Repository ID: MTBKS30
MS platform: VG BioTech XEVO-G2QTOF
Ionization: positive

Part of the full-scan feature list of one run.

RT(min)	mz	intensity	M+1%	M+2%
5.53	763.123	3.5e2	54	82
5.53	1133.339	1.8e2	-	-
5.53	221.151	1.4e2	-	-
5.53	761.154	1.2e2	-	-
5.55	209.154	2.2e2	-	-
5.55	761.132	1.4e2	-	-
5.57	579.169	1.1e2	-	-
5.58	1053.358	1.4e2	-	-
5.58	737.110	1.3e2	-	-
5.59	524.259	1.6e2	-	-
5.59	225.149	1.4e2	-	-
5.59	107.084	1.1e2	-	-
5.60	169.084	2.5e2	-	-
5.60	183.138	2.2e2	-	-
5.60	125.095	2.1e2	-	-
5.63	130.969	2.3e2	-	-
5.64	675.230	2.2e2	-	-
5.64	583.214	1.3e2	-	-
5.64	163.045	1.1e2	-	-
5.65	674.239	3.0e2	-	-
5.65	130.965	2.8e2	-	-
5.65	967.384	2.2e2	98	-
5.65	142.122	1.9e2	-	-
5.65	1290.818	1.8e2	-	-
5.65	607.158	2.0e2	-	-
5.65	1291.174	1.3e2	-	-
5.65	183.141	1.1e2	-	-
5.65	967.125	1.1e2	137	-
5.66	967.374	1.6e2	140	-
5.66	580.184	1.3e2	-	-
5.66	549.146	1.3e2	-	-
5.66	1290.841	2.9e2	-	-
5.66	1289.170	2.6e2	187	-
5.66	646.276	2.0e2	-	-
5.66	565.219	1.8e2	-	-
5.66	188.199	1.4e2	-	-
5.67	967.608	1.4e2	95	-
5.67	659.383	1.1e2	-	-
5.68	153.127	2.4e2	-	-
5.68	545.195	2.3e2	-	-
5.68	90.505	1.7e2	-	-
5.68	481.193	1.7e2	-	-
5.68	181.121	1.4e2	-	-
5.69	169.977	2.2e2	-	-
5.69	142.120	2.1e2	-	-
5.69	343.286	2.0e2	-	-
5.69	459.154	1.8e2	-	-
5.69	186.959	1.4e2	-	-
5.70	549.221	3.4e2	48	-
5.70	595.198	2.9e2	-	-
5.70	459.171	2.4e2	-	-
5.70	128.948	2.2e2	-	-
5.70	549.200	1.8e2	-	-
5.70	303.578	1.6e2	-	-
5.70	158.001	1.4e2	-	-
5.70	171.145	1.3e2	-	-
5.70	279.094	1.1e2	-	-
5.71	295.594	2.6e2	-	-
5.71	312.571	2.0e2	63	-
5.71	540.193	2.0e2	-	-
5.71	334.080	1.5e2	-	-
5.72	618.305	3.2e2	-	-
5.72	525.269	2.2e2	-	-
5.72	300.656	2.0e2	-	-
5.72	531.224	1.8e2	-	-
5.72	545.236	1.6e2	-	-
5.72	111.520	1.4e2	-	-
5.72	626.159	1.3e2	-	-
5.72	657.190	1.8e2	-	-
5.72	157.120	1.8e2	-	-
5.72	493.194	1.8e2	-	-
5.72	300.649	1.2e2	-	-
5.73	139.112	2.6e2	-	-
5.73	169.088	1.7e2	-	-
5.73	558.205	1.1e2	-	-
5.74	163.039	2.4e2	-	-
5.74	112.017	3.2e2	-	-
5.74	110.019	2.6e2	-	-
5.77	395.335	2.2e2	-	-
5.77	102.032	1.5e2	-	-
5.77	639.190	1.3e2	-	-
5.78	691.224	1.6e2	-	-
5.78	432.229	1.4e2	-	-
5.78	606.251	1.4e2	-	-
5.79	209.153	2.0e2	-	-
5.79	183.133	1.1e2	-	-
5.80	449.229	3.5e2	-	-
5.80	431.229	2.4e2	-	-
5.80	579.192	2.1e2	-	-
5.80	568.230	1.7e2	-	-
5.80	581.187	1.1e2	-	-
5.82	1021.405	3.8e2	-	-
5.82	613.172	2.5e2	-	-
5.82	552.223	1.9e2	-	-
5.82	1141.396	1.4e2	-	-
5.82	581.208	1.4e2	-	-
5.82	721.108	1.3e2	-	-
5.85	1219.328	3.9e2	-	-
5.85	493.182	2.3e2	-	-
5.85	501.207	2.2e2	-	-
